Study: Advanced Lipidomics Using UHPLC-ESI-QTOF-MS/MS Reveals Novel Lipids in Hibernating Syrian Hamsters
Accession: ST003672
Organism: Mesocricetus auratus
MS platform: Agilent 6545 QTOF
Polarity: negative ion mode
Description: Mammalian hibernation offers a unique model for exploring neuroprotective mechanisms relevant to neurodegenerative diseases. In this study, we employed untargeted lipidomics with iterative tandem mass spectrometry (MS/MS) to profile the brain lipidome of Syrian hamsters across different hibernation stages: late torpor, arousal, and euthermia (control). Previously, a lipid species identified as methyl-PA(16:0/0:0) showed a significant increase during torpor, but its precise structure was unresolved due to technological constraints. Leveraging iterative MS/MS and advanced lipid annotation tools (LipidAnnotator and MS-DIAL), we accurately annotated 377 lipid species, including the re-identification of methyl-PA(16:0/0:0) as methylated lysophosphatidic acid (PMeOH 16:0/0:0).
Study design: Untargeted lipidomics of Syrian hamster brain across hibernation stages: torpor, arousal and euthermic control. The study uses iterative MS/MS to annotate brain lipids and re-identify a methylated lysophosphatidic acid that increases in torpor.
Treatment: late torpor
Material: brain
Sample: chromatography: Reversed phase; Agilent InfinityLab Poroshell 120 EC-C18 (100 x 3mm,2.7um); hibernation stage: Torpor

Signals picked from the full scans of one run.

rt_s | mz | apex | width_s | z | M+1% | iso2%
611 | 728.604 | 3.4e3 | 10 | - | - | -
611 | 832.546 | 1.9e3 | 15 | - | - | -
611 | 794.613 | 1.9e3 | 8 | - | - | -
611 | 666.296 | 1.9e3 | 16 | - | - | -
611 | 696.549 | 8.1e2 | 35 | - | - | -
612 | 814.619 | 5.5e3 | 7 | 1 | 50 | -
612 | 764.580 | 4.0e3 | 9 | - | - | -
612 | 842.596 | 2.1e3 | 9 | - | - | -
613 | 624.556 | 3.4e3 | 17 | - | - | -
613 | 803.627 | 1.5e3 | 10 | 1 | 52 | -
613 | 833.550 | 1.0e3 | 16 | - | - | -
614 | 751.547 | 4.5e3 | 17 | - | - | -
614 | 871.627 | 1.4e3 | 13 | - | - | -
615 | 625.560 | 1.5e3 | 15 | 1 | 31 | -
616 | 794.560 | 1.1e3 | 15 | - | - | -
616 | 580.530 | 1.0e3 | 10 | - | - | -
617 | 870.623 | 2.0e3 | 14 | - | - | -
617 | 627.530 | 8.8e2 | 13 | - | - | -
617 | 695.546 | 1.6e3 | 36 | - | - | -
617 | 914.548 | 9.7e2 | 16 | - | - | -
619 | 792.554 | 6.8e3 | 14 | 1 | 56 | -
619 | 149.978 | 1.8e3 | 51 | - | - | -
620 | 776.579 | 1.5e3 | 12 | - | - | -
620 | 875.568 | 9.4e2 | 7 | - | - | -
620 | 762.543 | 8.6e2 | 10 | 1 | 62 | -
620 | 806.591 | 2.2e3 | 11 | 1 | 50 | 19
623 | 439.321 | 8.9e2 | 27 | - | - | -
623 | 777.583 | 8.2e2 | 11 | - | - | -
624 | 782.614 | 1.1e3 | 9 | 1 | 68 | -
624 | 170.968 | 8.5e2 | 21 | - | - | -
624 | 265.007 | 9.3e2 | 28 | - | - | -
625 | 194.082 | 1.0e3 | 4 | - | - | -
625 | 339.247 | 8.4e2 | 7 | - | - | -
626 | 1006.009 | 1.6e3 | 37 | - | - | -
626 | 180.939 | 9.7e2 | 35 | - | - | -
626 | 387.025 | 3.3e3 | 48 | - | - | -
626 | 468.281 | 2.1e3 | 6 | - | - | -
626 | 116.972 | 1.1e3 | 27 | - | - | -
626 | 160.934 | 9.9e2 | 32 | - | - | -
627 | 942.005 | 9.7e2 | 65 | - | - | -
627 | 172.830 | 1.0e3 | 28 | - | - | -
627 | 551.011 | 8.7e2 | 9 | - | - | -
628 | 962.621 | 1.7e3 | 10 | 1 | 73 | -
628 | 765.528 | 1.5e3 | 10 | - | - | -
628 | 188.962 | 9.0e2 | 23 | - | - | -
628 | 345.014 | 8.8e2 | 37 | - | - | -
628 | 352.998 | 8.8e2 | 32 | - | - | -
629 | 511.016 | 2.3e3 | 37 | - | - | -
629 | 808.628 | 1.2e3 | 12 | - | - | -
629 | 101.001 | 8.3e2 | 9 | - | - | -
630 | 217.002 | 1.9e3 | 68 | - | - | -
630 | 182.970 | 1.2e3 | 32 | - | - | -
630 | 168.835 | 1.1e3 | 20 | - | - | -
631 | 988.635 | 1.1e3 | 10 | - | - | -
631 | 909.639 | 8.2e2 | 11 | - | - | -
631 | 593.019 | 2.1e3 | 32 | - | - | -
631 | 170.832 | 1.6e3 | 20 | - | - | -
632 | 551.014 | 1.1e3 | 14 | - | - | -
632 | 675.021 | 1.0e3 | 35 | - | - | -
632 | 306.995 | 8.8e2 | 20 | - | - | -
633 | 469.026 | 2.2e3 | 39 | - | - | -
633 | 800.624 | 1.6e3 | 10 | 1 | 65 | -
633 | 427.017 | 9.7e2 | 32 | - | - | -
633 | 102.974 | 8.9e2 | 21 | - | - | -
633 | 101.966 | 2.2e3 | 132 | - | - | -
633 | 429.013 | 1.4e3 | 36 | - | - | -
633 | 989.638 | 8.0e2 | 9 | - | - | -
634 | 347.010 | 2.7e3 | 38 | 1 | 12 | -
634 | 176.948 | 1.2e3 | 49 | - | - | -
635 | 143.991 | 1.4e3 | 29 | - | - | -
635 | 172.997 | 1.1e3 | 57 | - | - | -
635 | 156.942 | 1.6e3 | 8 | - | - | -
636 | 142.019 | 9.4e2 | 32 | - | - | -
636 | 803.599 | 1.2e3 | 13 | - | - | -
637 | 715.973 | 1.7e3 | 91 | - | - | -
637 | 147.004 | 1.6e3 | 61 | - | - | -
637 | 228.938 | 1.6e3 | 30 | - | - | -
637 | 636.556 | 5.7e3 | 11 | 1 | 46 | -
637 | 117.019 | 8.1e2 | 9 | - | - | -
638 | 409.404 | 3.3e3 | 35 | 1 | 35 | -
638 | 639.531 | 1.6e3 | 11 | - | - | -
638 | 146.967 | 1.4e3 | 25 | - | - | -
638 | 158.938 | 1.2e3 | 43 | - | - | -
638 | 888.623 | 3.0e3 | 11 | - | - | -
638 | 802.595 | 1.8e3 | 14 | - | - | -
639 | 914.611 | 2.1e3 | 15 | - | - | -
639 | 834.612 | 1.3e3 | 11 | - | - | -
639 | 891.597 | 9.9e2 | 14 | - | - | -
640 | 305.022 | 2.4e3 | 48 | - | - | -
640 | 183.005 | 1.2e3 | 9 | - | - | -
640 | 915.615 | 1.1e3 | 13 | - | - | -
641 | 753.553 | 1.1e3 | 11 | - | - | -
641 | 622.270 | 8.4e2 | 11 | - | - | -
642 | 778.593 | 2.3e3 | 14 | 1 | 45 | -
642 | 996.611 | 1.1e3 | 12 | - | - | -
642 | 1078.555 | 1.1e3 | 10 | 1 | 57 | -
642 | 178.944 | 8.8e2 | 35 | - | - | -
642 | 941.003 | 5.0e3 | 95 | - | - | -
642 | 914.549 | 3.1e3 | 12 | 1 | 62 | -
642 | 996.551 | 1.8e3 | 11 | 1 | 52 | 19
